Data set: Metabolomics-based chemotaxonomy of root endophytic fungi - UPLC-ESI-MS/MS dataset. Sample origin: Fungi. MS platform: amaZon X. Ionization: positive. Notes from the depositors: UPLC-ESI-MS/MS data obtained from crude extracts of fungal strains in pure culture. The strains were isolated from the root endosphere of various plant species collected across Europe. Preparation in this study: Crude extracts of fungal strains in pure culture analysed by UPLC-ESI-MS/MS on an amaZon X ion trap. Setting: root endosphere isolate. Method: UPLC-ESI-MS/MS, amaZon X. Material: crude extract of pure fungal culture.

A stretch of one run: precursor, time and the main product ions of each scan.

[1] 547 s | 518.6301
pic 500.246 / 100
pic 501.251 / 32
pic 184.045 / 19
pic 502.232 / 6

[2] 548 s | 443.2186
pic 425.275 / 100
pic 426.290 / 48
pic 424.312 / 45
pic 383.096 / 27
pic 397.993 / 27
pic 408.315 / 24
pic 407.332 / 23
pic 423.344 / 22
pic 338.120 / 22
pic 397.177 / 19

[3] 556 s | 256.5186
pic 215.887 / 100
pic 237.192 / 90
pic 198.959 / 54
pic 233.864 / 46
pic 239.209 / 42
pic 211.116 / 41
pic 240.118 / 39
pic 157.116 / 34
pic 241.866 / 31
pic 231.803 / 30

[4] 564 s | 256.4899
pic 237.212 / 100
pic 219.177 / 84
pic 233.790 / 76
pic 213.209 / 46
pic 130.137 / 35
pic 239.133 / 34
pic 238.085 / 33
pic 231.839 / 29
pic 220.188 / 25
pic 143.145 / 25

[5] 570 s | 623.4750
pic 423.136 / 100
pic 551.153 / 74
pic 569.208 / 58
pic 477.152 / 46
pic 495.212 / 42
pic 369.141 / 37
pic 424.199 / 32
pic 552.148 / 29
pic 496.225 / 16
pic 570.128 / 16

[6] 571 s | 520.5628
pic 184.054 / 100
pic 502.317 / 86
pic 503.315 / 21
pic 504.263 / 9

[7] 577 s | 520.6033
pic 502.290 / 100
pic 503.392 / 22
pic 184.066 / 17
pic 504.321 / 5

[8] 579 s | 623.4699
pic 349.137 / 100
pic 419.137 / 74
pic 423.180 / 39
pic 576.068 / 37
pic 469.162 / 37
pic 605.342 / 33
pic 604.291 / 28
pic 299.152 / 26
pic 593.714 / 19
pic 570.204 / 15

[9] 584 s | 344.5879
pic 300.357 / 100
pic 120.142 / 81
pic 244.908 / 15
pic 301.352 / 15
pic 268.295 / 9
pic 298.241 / 8
pic 282.287 / 6
pic 283.191 / 5

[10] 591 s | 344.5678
pic 244.950 / 100
pic 300.285 / 91
pic 120.128 / 87
pic 327.234 / 11
pic 301.285 / 11
pic 325.146 / 10
pic 284.291 / 9
pic 326.307 / 9
pic 326.064 / 8
pic 217.075 / 8

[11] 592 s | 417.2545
pic 261.058 / 100
pic 400.291 / 33
pic 415.333 / 32
pic 398.219 / 32
pic 399.001 / 26
pic 395.785 / 26
pic 381.192 / 21
pic 409.709 / 20
pic 296.223 / 18
pic 380.970 / 17

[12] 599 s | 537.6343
pic 425.183 / 100
pic 287.131 / 48
pic 426.160 / 37
pic 465.173 / 24
pic 303.037 / 16
pic 199.063 / 16
pic 331.094 / 15
pic 243.072 / 15
pic 271.224 / 12
pic 215.053 / 11

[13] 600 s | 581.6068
pic 469.143 / 100
pic 331.106 / 73
pic 315.167 / 36
pic 510.184 / 29
pic 347.086 / 24
pic 271.084 / 23
pic 243.062 / 22
pic 287.116 / 21
pic 332.072 / 20
pic 349.094 / 18

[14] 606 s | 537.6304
pic 425.191 / 100
pic 287.121 / 34
pic 520.290 / 22
pic 199.142 / 22
pic 344.323 / 20
pic 521.178 / 19
pic 271.162 / 19
pic 518.224 / 17
pic 465.231 / 16
pic 227.164 / 15

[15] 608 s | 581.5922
pic 469.195 / 100
pic 562.420 / 67
pic 563.282 / 65
pic 331.147 / 56
pic 564.361 / 47
pic 509.184 / 43
pic 564.108 / 42
pic 510.223 / 32
pic 565.301 / 31
pic 243.116 / 28

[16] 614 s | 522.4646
pic 504.325 / 100
pic 505.312 / 35
pic 184.095 / 30
pic 504.545 / 8

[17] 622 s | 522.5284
pic 504.292 / 100
pic 505.275 / 22
pic 184.046 / 16
pic 506.258 / 6
pic 505.419 / 5

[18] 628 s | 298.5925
pic 279.136 / 100
pic 200.016 / 71
pic 289.772 / 66
pic 283.147 / 64
pic 223.084 / 55
pic 261.053 / 46
pic 228.990 / 38
pic 169.178 / 36
pic 201.084 / 35
pic 282.334 / 30

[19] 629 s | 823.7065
pic 623.255 / 100
pic 569.184 / 51
pic 624.191 / 50
pic 769.332 / 47
pic 423.169 / 42
pic 751.230 / 33
pic 770.321 / 33
pic 570.132 / 33
pic 677.208 / 31
pic 752.254 / 26

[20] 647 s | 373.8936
pic 356.173 / 100
pic 346.193 / 31
pic 357.199 / 24
pic 175.101 / 14
pic 177.193 / 6
pic 200.043 / 6
pic 144.077 / 6
pic 170.097 / 5
pic 354.309 / 5
pic 184.131 / 4

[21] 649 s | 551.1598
pic 299.103 / 100
pic 236.068 / 77
pic 465.225 / 62
pic 273.143 / 62
pic 393.138 / 61
pic 349.078 / 61
pic 425.164 / 60
pic 531.249 / 59
pic 294.135 / 44
pic 343.162 / 44

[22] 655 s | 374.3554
pic 356.201 / 100
pic 346.174 / 34
pic 357.136 / 22
pic 175.147 / 16
pic 184.101 / 10
pic 200.093 / 10
pic 347.190 / 10
pic 311.285 / 9
pic 205.181 / 9
pic 249.102 / 9

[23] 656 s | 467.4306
pic 449.250 / 100
pic 355.039 / 92
pic 311.028 / 39
pic 450.257 / 26
pic 198.911 / 25
pic 386.266 / 20
pic 385.277 / 16
pic 242.897 / 16
pic 356.048 / 14
pic 451.207 / 12

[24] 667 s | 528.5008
pic 510.361 / 100
pic 511.337 / 47
pic 512.360 / 11
pic 273.113 / 10
pic 255.110 / 5

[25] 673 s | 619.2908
pic 499.337 / 100
pic 500.288 / 41
pic 539.315 / 13
pic 501.331 / 6
pic 558.201 / 5
pic 306.067 / 4

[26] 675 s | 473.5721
pic 407.992 / 100
pic 455.311 / 96
pic 454.350 / 93
pic 426.013 / 92
pic 433.186 / 53
pic 427.257 / 47
pic 439.356 / 38
pic 339.256 / 37
pic 456.261 / 37
pic 427.981 / 35

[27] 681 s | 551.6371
pic 371.217 / 100
pic 451.215 / 87
pic 405.171 / 85
pic 440.405 / 77
pic 532.318 / 76
pic 534.399 / 72
pic 507.229 / 70
pic 454.223 / 66
pic 343.138 / 64
pic 533.308 / 54

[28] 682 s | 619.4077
pic 499.313 / 100
pic 437.204 / 96
pic 500.296 / 26
pic 601.410 / 25
pic 602.329 / 21
pic 539.339 / 18
pic 617.404 / 17
pic 600.181 / 17
pic 438.193 / 16
pic 599.306 / 16

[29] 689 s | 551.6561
pic 371.146 / 100
pic 533.267 / 81
pic 534.238 / 61
pic 532.221 / 55
pic 405.294 / 50
pic 422.288 / 39
pic 423.266 / 30
pic 535.405 / 29
pic 406.254 / 28
pic 507.268 / 26

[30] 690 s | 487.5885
pic 305.078 / 100
pic 469.255 / 60
pic 471.259 / 26
pic 470.311 / 23
pic 468.271 / 23
pic 306.181 / 12
pic 451.163 / 10
pic 427.119 / 9
pic 172.095 / 9
pic 409.335 / 8

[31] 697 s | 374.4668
pic 356.264 / 100
pic 329.156 / 65
pic 357.208 / 64
pic 274.016 / 58
pic 338.128 / 54
pic 318.122 / 46
pic 309.216 / 40
pic 327.249 / 35
pic 319.117 / 30
pic 317.132 / 26

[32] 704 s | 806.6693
pic 645.253 / 100
pic 646.215 / 51
pic 384.162 / 47
pic 545.204 / 26
pic 385.170 / 14
pic 546.203 / 11
pic 647.243 / 10
pic 266.114 / 6
pic 386.219 / 4
pic 402.182 / 4

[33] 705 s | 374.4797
pic 318.014 / 100
pic 356.205 / 97
pic 274.049 / 83
pic 328.137 / 54
pic 346.184 / 52
pic 251.161 / 49
pic 249.152 / 46
pic 223.097 / 38
pic 355.167 / 36
pic 368.961 / 36

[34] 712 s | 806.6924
pic 645.218 / 100
pic 384.162 / 70
pic 646.219 / 55
pic 545.201 / 24
pic 546.217 / 24
pic 385.156 / 22
pic 647.237 / 14
pic 266.095 / 9
pic 402.174 / 5
pic 786.427 / 5

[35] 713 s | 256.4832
pic 172.111 / 100
pic 144.178 / 64
pic 186.141 / 61
pic 214.169 / 52
pic 137.165 / 32
pic 201.105 / 28
pic 200.208 / 22
pic 237.280 / 20
pic 219.194 / 19
pic 149.959 / 19

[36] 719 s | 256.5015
pic 237.164 / 100
pic 102.123 / 61
pic 219.158 / 50
pic 238.216 / 30
pic 172.116 / 23
pic 233.908 / 20
pic 158.160 / 16
pic 200.168 / 15
pic 109.139 / 13
pic 157.033 / 13

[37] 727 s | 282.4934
pic 247.229 / 100
pic 265.245 / 93
pic 248.244 / 20
pic 149.168 / 18
pic 163.131 / 17
pic 135.142 / 14
pic 266.214 / 14
pic 177.162 / 12
pic 137.132 / 9
pic 111.153 / 9

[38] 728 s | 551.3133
pic 419.129 / 100
pic 453.154 / 35
pic 532.239 / 28
pic 533.112 / 16
pic 534.226 / 15
pic 533.297 / 10
pic 395.298 / 9
pic 531.432 / 9
pic 271.076 / 9
pic 454.156 / 8

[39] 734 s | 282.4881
pic 247.228 / 100
pic 265.180 / 76
pic 149.115 / 17
pic 163.129 / 12
pic 248.202 / 11
pic 177.179 / 11
pic 266.261 / 8
pic 109.149 / 8
pic 111.096 / 7
pic 191.113 / 7

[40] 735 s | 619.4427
pic 601.218 / 100
pic 602.195 / 45
pic 603.214 / 13
pic 485.227 / 10

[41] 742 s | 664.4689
pic 334.138 / 100
pic 335.136 / 30
pic 647.290 / 11
pic 551.270 / 8
pic 332.137 / 7
pic 336.076 / 7
pic 333.167 / 7
pic 590.234 / 6
pic 607.288 / 5

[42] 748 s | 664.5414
pic 662.403 / 100
pic 607.264 / 66
pic 551.301 / 43
pic 608.323 / 27
pic 647.244 / 26
pic 543.315 / 23
pic 644.359 / 22
pic 645.342 / 22
pic 629.358 / 22
pic 552.317 / 22

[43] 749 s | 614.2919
pic 597.389 / 100
pic 334.182 / 58
pic 589.229 / 51
pic 415.197 / 46
pic 595.244 / 44
pic 612.373 / 40
pic 596.279 / 40
pic 594.955 / 25
pic 337.272 / 24
pic 595.901 / 22

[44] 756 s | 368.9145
pic 324.302 / 100
pic 308.276 / 80
pic 228.233 / 73
pic 327.058 / 70
pic 350.163 / 67
pic 349.236 / 64
pic 266.178 / 59
pic 326.202 / 56
pic 255.150 / 56
pic 350.380 / 52

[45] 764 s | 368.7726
pic 324.383 / 100
pic 327.114 / 45
pic 349.123 / 32
pic 346.334 / 29
pic 345.796 / 28
pic 228.199 / 27
pic 351.214 / 24
pic 350.356 / 24
pic 326.072 / 21
pic 241.165 / 20

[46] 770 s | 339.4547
pic 321.266 / 100
pic 303.286 / 37
pic 322.299 / 21
pic 304.283 / 11
pic 213.166 / 10
pic 241.216 / 9
pic 255.214 / 8
pic 227.183 / 8
pic 269.269 / 8
pic 199.147 / 6

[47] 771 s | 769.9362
pic 309.141 / 100
pic 325.144 / 87
pic 411.160 / 61
pic 295.182 / 36
pic 311.124 / 31
pic 413.170 / 31
pic 279.092 / 27
pic 327.150 / 25
pic 310.160 / 22
pic 323.144 / 19

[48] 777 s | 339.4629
pic 321.303 / 100
pic 303.314 / 45
pic 255.107 / 20
pic 177.153 / 16
pic 269.176 / 15
pic 213.203 / 12
pic 163.071 / 11
pic 322.123 / 10
pic 227.159 / 10
pic 135.126 / 10

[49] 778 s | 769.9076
pic 515.405 / 100
pic 767.436 / 91
pic 655.342 / 85
pic 763.549 / 78
pic 750.250 / 49
pic 487.329 / 48
pic 309.256 / 48
pic 609.219 / 46
pic 599.387 / 46
pic 721.315 / 44

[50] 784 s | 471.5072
pic 425.254 / 100
pic 452.496 / 80
pic 353.991 / 75
pic 214.131 / 66
pic 453.120 / 62
pic 307.285 / 60
pic 454.347 / 59
pic 426.374 / 58
pic 427.484 / 57
pic 450.929 / 57

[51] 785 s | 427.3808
pic 409.052 / 100
pic 410.142 / 94
pic 408.355 / 65
pic 309.257 / 62
pic 407.224 / 35
pic 340.156 / 25
pic 409.401 / 24
pic 382.235 / 24
pic 169.061 / 21
pic 411.029 / 21

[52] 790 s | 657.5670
pic 319.196 / 100
pic 375.203 / 88
pic 655.414 / 40
pic 320.225 / 24
pic 639.363 / 18
pic 638.312 / 18
pic 635.208 / 16
pic 640.682 / 14
pic 529.225 / 13
pic 641.323 / 13

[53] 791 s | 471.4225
pic 453.293 / 100
pic 425.189 / 65
pic 413.221 / 43
pic 188.188 / 36
pic 339.160 / 34
pic 463.337 / 34
pic 328.023 / 34
pic 209.046 / 32
pic 437.291 / 32
pic 455.327 / 32

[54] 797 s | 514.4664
pic 422.510 / 100
pic 423.464 / 36
pic 240.274 / 26
pic 424.446 / 4

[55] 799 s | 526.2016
pic 283.280 / 100
pic 270.281 / 85
pic 327.178 / 29
pic 284.278 / 29
pic 509.343 / 24
pic 507.354 / 19
pic 507.108 / 16
pic 489.228 / 14
pic 506.388 / 13
pic 481.242 / 13

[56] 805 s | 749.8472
pic 568.355 / 100
pic 568.779 / 74
pic 567.838 / 60
pic 569.294 / 29
pic 709.316 / 24
pic 567.390 / 19
pic 569.749 / 11
pic 747.561 / 9
pic 685.118 / 6
pic 570.090 / 6

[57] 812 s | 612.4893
pic 595.345 / 100
pic 596.314 / 37
pic 371.153 / 14
pic 283.275 / 11
pic 255.230 / 7
pic 596.016 / 6
pic 307.240 / 6
pic 313.066 / 5

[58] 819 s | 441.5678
pic 425.363 / 100
pic 175.125 / 81
pic 397.223 / 81
pic 439.261 / 73
pic 189.157 / 71
pic 406.263 / 68
pic 163.074 / 62
pic 423.259 / 62
pic 236.212 / 60
pic 135.169 / 59

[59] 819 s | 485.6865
pic 255.125 / 100
pic 256.171 / 98
pic 371.260 / 65
pic 354.147 / 64
pic 441.991 / 53
pic 450.368 / 50
pic 466.510 / 50
pic 171.022 / 49
pic 411.084 / 48
pic 461.404 / 47

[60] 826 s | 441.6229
pic 423.171 / 100
pic 424.310 / 80
pic 399.173 / 72
pic 315.119 / 43
pic 405.258 / 36
pic 270.300 / 36
pic 309.174 / 34
pic 400.175 / 33
pic 149.084 / 33
pic 423.338 / 32
